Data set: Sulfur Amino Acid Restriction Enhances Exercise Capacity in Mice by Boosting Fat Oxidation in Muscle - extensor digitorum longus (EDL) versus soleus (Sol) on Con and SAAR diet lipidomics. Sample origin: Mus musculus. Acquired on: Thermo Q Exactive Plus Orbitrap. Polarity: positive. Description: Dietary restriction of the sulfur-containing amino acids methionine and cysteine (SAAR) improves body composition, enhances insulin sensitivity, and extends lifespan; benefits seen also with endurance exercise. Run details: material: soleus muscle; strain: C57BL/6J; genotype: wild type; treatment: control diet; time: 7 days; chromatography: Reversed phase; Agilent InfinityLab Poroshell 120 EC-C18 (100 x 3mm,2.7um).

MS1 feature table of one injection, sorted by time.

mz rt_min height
352.190 9.91 3.3e5
449.398 9.91 3.3e5
325.270 9.93 7.6e5
303.289 9.93 5.3e5
381.372 9.95 2.1e6
257.226 9.95 1.7e6
484.435 9.95 1.4e6
790.558 9.95 6.3e5
612.504 9.95 6.1e5
251.236 9.95 5.9e5
550.519 9.95 3.9e5
586.422 9.95 3.8e5
480.440 9.95 3.7e5
554.514 9.95 3.0e5
806.553 9.98 7.5e5
347.195 9.98 4.7e5
826.759 9.98 4.6e5
527.402 9.98 4.6e5
365.340 10.00 2.1e6
754.738 10.00 2.1e6
782.771 10.00 1.6e6
777.718 10.00 1.0e6
726.706 10.00 7.0e5
742.566 10.00 6.7e5
763.702 10.00 6.4e5
327.289 10.00 5.5e5
840.775 10.00 5.5e5
770.733 10.00 5.4e5
663.638 10.00 5.1e5
284.294 10.00 4.0e5
798.764 10.00 3.9e5
645.627 10.00 3.9e5
357.299 10.00 3.8e5
625.586 10.02 1.0e6
359.294 10.02 5.4e5
791.732 10.02 5.0e5
283.205 10.05 1.0e6
349.309 10.05 1.0e6
760.691 10.05 7.0e5
422.383 10.05 5.4e5
297.221 10.05 5.0e5
339.268 10.05 4.4e5
647.569 10.05 3.9e5
683.608 10.07 2.9e6
783.671 10.07 2.5e6
818.733 10.07 1.9e6
790.701 10.07 1.8e6
797.686 10.07 1.6e6
718.644 10.07 1.4e6
739.573 10.07 1.3e6
406.309 10.07 1.1e6
854.553 10.07 6.8e5
732.660 10.07 6.7e5
568.477 10.07 5.4e5
379.393 10.07 5.2e5
832.712 10.07 5.1e5
992.744 10.07 4.7e5
701.019 10.07 4.0e5
476.393 10.07 3.1e5
337.213 10.07 3.1e5
665.595 10.09 3.2e6
319.262 10.09 1.5e6
702.211 10.09 5.8e5
834.729 10.09 5.5e5
505.389 10.09 3.1e5
372.346 10.09 3.1e5
384.325 10.11 1.8e6
860.743 10.11 1.1e6
698.542 10.11 6.8e5
435.382 10.11 4.4e5
811.701 10.11 3.6e5
846.728 10.14 1.2e6
948.718 10.14 8.3e5
610.488 10.14 6.0e5
761.695 10.14 3.6e5
379.201 10.14 3.3e5
486.451 10.14 3.3e5
552.402 10.16 2.5e6
310.154 10.16 1.6e6
463.414 10.16 9.4e5
790.508 10.16 6.4e5
283.262 10.18 2.8e6
310.310 10.18 9.8e5
804.488 10.18 8.4e5
491.399 10.18 7.6e5
838.558 10.18 6.4e5
477.383 10.18 3.1e5
503.399 10.18 3.1e5
325.309 10.21 2.3e6
408.307 10.21 9.6e5
524.452 10.21 4.6e5
470.420 10.21 3.7e5
365.302 10.23 1.8e6
367.356 10.23 1.1e6
654.514 10.23 9.8e5
485.431 10.23 5.1e5
880.191 10.23 3.9e5
431.383 10.23 3.2e5
362.313 10.23 3.2e5
836.542 10.23 3.0e5
